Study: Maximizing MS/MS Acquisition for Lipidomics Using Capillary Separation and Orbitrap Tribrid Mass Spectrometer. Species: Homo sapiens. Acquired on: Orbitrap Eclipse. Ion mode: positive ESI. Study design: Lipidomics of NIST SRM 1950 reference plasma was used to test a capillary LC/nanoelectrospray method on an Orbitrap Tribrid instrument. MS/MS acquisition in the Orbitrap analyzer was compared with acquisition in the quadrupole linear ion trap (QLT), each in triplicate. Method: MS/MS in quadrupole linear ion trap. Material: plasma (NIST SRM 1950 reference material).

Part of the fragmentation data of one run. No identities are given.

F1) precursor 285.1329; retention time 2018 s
strong (>30%): 54.9021 56.9860 88.0800 99.0881 142.0370 142.9931 144.0591 243.1200 267.2150 268.8980

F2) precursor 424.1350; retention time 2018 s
strong (>30%): 99.0600
medium (5-30%): 56.9010 352.1420 353.7880 406.1801
weak (<5%): 88.0481 100.9880 133.1680 202.0521 364.1571

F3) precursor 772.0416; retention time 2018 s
strong (>30%): 184.0640 221.0830 225.0201 239.0650 295.0680 299.1390
medium (5-30%): 149.0230 167.0400 355.0450 369.2160

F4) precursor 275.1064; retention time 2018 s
strong (>30%): 105.0350 123.0870 196.9790 257.2520
medium (5-30%): 56.9711 109.1500 121.0110 133.1261 165.1470 177.0971

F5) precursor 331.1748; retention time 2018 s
strong (>30%): 99.0760
medium (5-30%): 54.9410 57.0070 72.9641 81.0510 91.0140 95.0530 117.0860 121.0870 228.8980

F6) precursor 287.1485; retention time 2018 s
strong (>30%): 69.0431 99.0691
medium (5-30%): 54.9610 72.9870 109.0310 111.1520 116.9370 159.0930 175.0830 269.0090

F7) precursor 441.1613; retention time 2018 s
strong (>30%): 99.1170 352.9750 371.7900
medium (5-30%): 58.9130 102.1300 152.9430 216.0311 357.6660 371.3630 386.2380

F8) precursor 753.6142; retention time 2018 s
strong (>30%): 184.0800
medium (5-30%): 185.0710 186.0981 570.5621

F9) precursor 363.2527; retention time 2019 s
strong (>30%): 56.9981 148.9580
medium (5-30%): 250.9320 345.1980
weak (<5%): 81.0210 102.1190 132.9641 306.9410 307.2880 335.2100

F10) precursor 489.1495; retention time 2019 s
strong (>30%): 105.0181 122.9271 401.0040 411.0970 419.1530
medium (5-30%): 119.0260 377.1500 418.8370 433.1470 471.3310

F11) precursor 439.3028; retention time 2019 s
strong (>30%): 327.1291 383.1440
medium (5-30%): 56.9590 379.2880
weak (<5%): 102.0831

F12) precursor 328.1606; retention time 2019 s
strong (>30%): 221.0611 239.0710
medium (5-30%): 56.9660 69.0920 72.9661 91.0680 98.9520 123.0671 225.0701 233.9391

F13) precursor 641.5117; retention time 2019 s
strong (>30%): 641.5161
medium (5-30%): 339.2730 340.2450 341.2141 342.1480 606.5440
weak (<5%): 111.0831 529.2300 559.9480 623.5260

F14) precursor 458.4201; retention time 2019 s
strong (>30%): 109.0960 181.1350 199.0061 203.1201 308.3000
medium (5-30%): 88.1210 119.0620 126.8690 153.0610 315.2331

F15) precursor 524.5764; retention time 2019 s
strong (>30%): 104.0311 184.0600
medium (5-30%): 86.0820 370.7640 399.0491 440.7461 506.4611
weak (<5%): 95.0230 341.2210 482.7960

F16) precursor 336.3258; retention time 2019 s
strong (>30%): 56.9240 68.9600 81.0690 95.0301 109.1210 111.0190 121.0700 123.0771 151.0930 319.2031

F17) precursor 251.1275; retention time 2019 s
strong (>30%): 58.9520 149.0530
medium (5-30%): 56.9110 95.0871 99.0430 120.1421 152.9841 191.0090 232.9820
weak (<5%): 135.0531

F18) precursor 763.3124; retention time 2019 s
strong (>30%): 184.1351 184.9691
medium (5-30%): 186.0390 286.2701
weak (<5%): 85.9890 183.7810 745.8770

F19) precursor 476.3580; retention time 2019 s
strong (>30%): 148.9971 167.0090 221.1280 224.9870 239.0280 295.1601 299.0400 369.1620 381.3951
medium (5-30%): 281.0901

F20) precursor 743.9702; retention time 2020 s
strong (>30%): 184.1440 412.7620 454.7610 496.7650 511.8520 538.9230 620.8911
medium (5-30%): 384.9460 525.9190 578.9450

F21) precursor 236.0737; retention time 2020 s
strong (>30%): 95.0370 140.9301 219.0500
medium (5-30%): 55.9851 56.9790 58.0110 104.1100 105.0330 133.1550 180.1821

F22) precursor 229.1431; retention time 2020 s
strong (>30%): 100.1040
medium (5-30%): 55.0380 68.9760 88.0500 95.0950 105.0530 108.0391 114.0710 115.1360 151.0130

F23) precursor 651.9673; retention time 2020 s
strong (>30%): 633.7060
medium (5-30%): 266.2390 267.2531 284.2570 285.3151 552.0670 615.5861
weak (<5%): 302.3560 509.9590 633.2761

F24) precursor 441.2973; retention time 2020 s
strong (>30%): 99.0300 352.1530
medium (5-30%): 81.0931 159.1280 181.0970 265.2790 315.2281 329.1140 381.1971 385.2350

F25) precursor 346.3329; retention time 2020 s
strong (>30%): 56.9401 68.9751 81.0500 84.0610 95.0750 97.0310 99.0390 102.0540 107.0210 121.0170

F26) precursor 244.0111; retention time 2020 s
strong (>30%): 69.0581 115.1170
medium (5-30%): 54.9670 81.0450 85.0180 109.0900 111.0740 161.8510 190.1271 217.9561

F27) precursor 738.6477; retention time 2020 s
strong (>30%): 184.0240 185.0270
medium (5-30%): 86.0630 94.9370 186.0211 313.2140 599.6481
weak (<5%): 146.9141 409.7690 681.4440

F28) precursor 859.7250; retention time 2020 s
strong (>30%): 184.0800
medium (5-30%): 185.0560 186.1060 676.6251
weak (<5%): 86.0551 147.1471 800.5340

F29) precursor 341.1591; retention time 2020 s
strong (>30%): 56.9811 72.9661 91.0340 99.0510 100.0290 326.1010
medium (5-30%): 71.1040 73.9770 92.0870 95.0630

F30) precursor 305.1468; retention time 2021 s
strong (>30%): 111.1440 123.0770 164.0230 259.1560
medium (5-30%): 56.9330 68.9860 81.0190 109.1180 189.0751 269.0881

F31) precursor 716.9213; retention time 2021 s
strong (>30%): 384.6971 385.7670 426.8571 427.9050 442.7361 469.8751 484.8831 511.9181 579.9870 607.0131

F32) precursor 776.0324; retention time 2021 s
strong (>30%): 384.7730 426.8600 468.8700 483.7910 510.9790 514.7761 542.9600 578.9401 606.0840 716.0370

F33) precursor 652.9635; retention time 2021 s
strong (>30%): 552.9800 634.6910
medium (5-30%): 338.4160 339.3730 384.7101 426.7130 468.7970 483.8400 510.9180 525.9050

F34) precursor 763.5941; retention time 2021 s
strong (>30%): 184.0511 185.0180
medium (5-30%): 186.0540 286.3400
weak (<5%): 85.9710 187.1690

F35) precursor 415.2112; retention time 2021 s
strong (>30%): 119.1370 120.0490
weak (<5%): 70.9591 73.0610 73.9870 91.0471 129.0080 133.1560 151.0710 345.8980

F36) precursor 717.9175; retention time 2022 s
strong (>30%): 184.1260 386.8290 428.7350 470.8880 485.6640 512.9650 516.8470 523.7750 580.9800 607.9791

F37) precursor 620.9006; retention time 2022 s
strong (>30%): 278.3330 279.2600
medium (5-30%): 264.2710 265.2340 266.2490 296.3470 297.3530 387.6760 471.7621 495.8700

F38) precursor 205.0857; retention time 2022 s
strong (>30%): 92.9670 122.0100 132.9660 135.0640 148.9171 149.9550 164.1330 170.9450 188.0791 191.0820

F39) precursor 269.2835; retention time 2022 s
strong (>30%): 54.9390 98.9960
medium (5-30%): 57.0160 68.9920 83.0710 97.0640
weak (<5%): 71.0711 80.9851 95.0070 213.1740

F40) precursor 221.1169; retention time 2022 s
strong (>30%): 72.9440 74.0640 91.0120 92.0511
medium (5-30%): 95.0710 96.0610 162.0470 166.0310 179.9300 194.0921

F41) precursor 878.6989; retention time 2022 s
strong (>30%): 184.1261
medium (5-30%): 86.0400 146.9550 673.6821 695.6871 819.7330
weak (<5%): 83.0580 97.0851 125.0520

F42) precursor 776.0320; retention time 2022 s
strong (>30%): 427.8340 469.9070 484.7650 511.9740 515.8430 543.8210 579.9400 592.9680 606.9230 717.0491

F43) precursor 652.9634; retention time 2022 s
strong (>30%): 339.3940 385.7280 469.8370 511.9790 526.8260 553.9140 635.6500
medium (5-30%): 340.3570 442.8290 484.7981

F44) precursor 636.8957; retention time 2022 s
strong (>30%): 278.3110
medium (5-30%): 264.2340 296.2860 618.6210
weak (<5%): 277.9140 428.8311 470.7950 512.9680 554.8671 600.6350

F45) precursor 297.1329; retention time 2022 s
strong (>30%): 56.9210 225.1020 227.0780
medium (5-30%): 69.0461 73.0640 81.0060 91.0200 95.0210 97.0950 283.0790

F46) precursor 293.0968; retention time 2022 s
strong (>30%): 101.0210 122.9950
medium (5-30%): 56.9770 58.9300 81.0060 149.0170 177.1230 197.0840 237.0901 275.2800

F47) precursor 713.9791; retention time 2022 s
strong (>30%): 424.7300 439.7111 466.8051 481.7970 508.8990 512.8450 540.9390 576.8541 604.0560
medium (5-30%): 382.8600

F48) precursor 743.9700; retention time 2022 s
strong (>30%): 184.0070 286.2401
medium (5-30%): 185.0780 286.7140 386.8181 498.8150 513.7960 540.7210 541.0521 622.9540

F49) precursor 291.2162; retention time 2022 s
strong (>30%): 56.9690 121.0380 196.9300 273.1960
medium (5-30%): 68.9481 94.9400 105.0840 109.0950 123.1630 178.9650

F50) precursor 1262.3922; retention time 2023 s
strong (>30%): 285.0380 299.0210 355.0450 359.0521
medium (5-30%): 167.1080 225.0030 283.0980 356.2220 359.9641 832.4610

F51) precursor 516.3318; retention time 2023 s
strong (>30%): 102.0960 119.0320 355.3540
medium (5-30%): 85.0730 88.0881 134.9291 327.3670 415.1560
weak (<5%): 327.0290 460.2770

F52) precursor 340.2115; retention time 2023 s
strong (>30%): 56.9860 69.0271 83.0900 95.0880 165.0980 182.2030 210.1600 213.1641 227.2111 249.0641

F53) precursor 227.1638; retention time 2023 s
strong (>30%): 54.9081 83.0700
medium (5-30%): 56.9540 69.0040 72.9781 100.0790
weak (<5%): 95.0920 107.1140 121.1180 209.0851

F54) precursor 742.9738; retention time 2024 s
strong (>30%): 183.9870 620.0270
medium (5-30%): 411.9651 425.7101 426.6861 495.8590 510.6530 511.0620 537.5770 537.9910

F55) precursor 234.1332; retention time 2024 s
strong (>30%): 110.9830 154.9940 173.1010 217.1290
medium (5-30%): 55.0380 70.9590 83.0301 89.0400 101.0701 199.0900

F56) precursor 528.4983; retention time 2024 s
strong (>30%): 85.0510 104.0230 184.0640
medium (5-30%): 57.0341 74.0760 87.0130 100.0930 283.3121 457.3070 511.5020

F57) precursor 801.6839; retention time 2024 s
strong (>30%): 184.1330 621.4540
medium (5-30%): 86.1040 147.0531 599.5970 745.5521
weak (<5%): 495.3190 551.4340 607.4500 621.9150

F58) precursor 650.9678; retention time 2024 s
strong (>30%): 262.2401 263.1810 264.2890 265.2560 550.0190 631.5820
medium (5-30%): 353.8220 480.9380 507.9950 613.7590

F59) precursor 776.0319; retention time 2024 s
strong (>30%): 387.7681 513.8400 516.8080 546.1670 608.9091
medium (5-30%): 428.9510 524.9500 545.7570 582.1380 654.6960

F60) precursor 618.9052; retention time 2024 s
strong (>30%): 278.2870
medium (5-30%): 264.2921 266.3231 296.2931 386.6750 428.8360 470.8290 600.6931
weak (<5%): 282.3110 401.7200
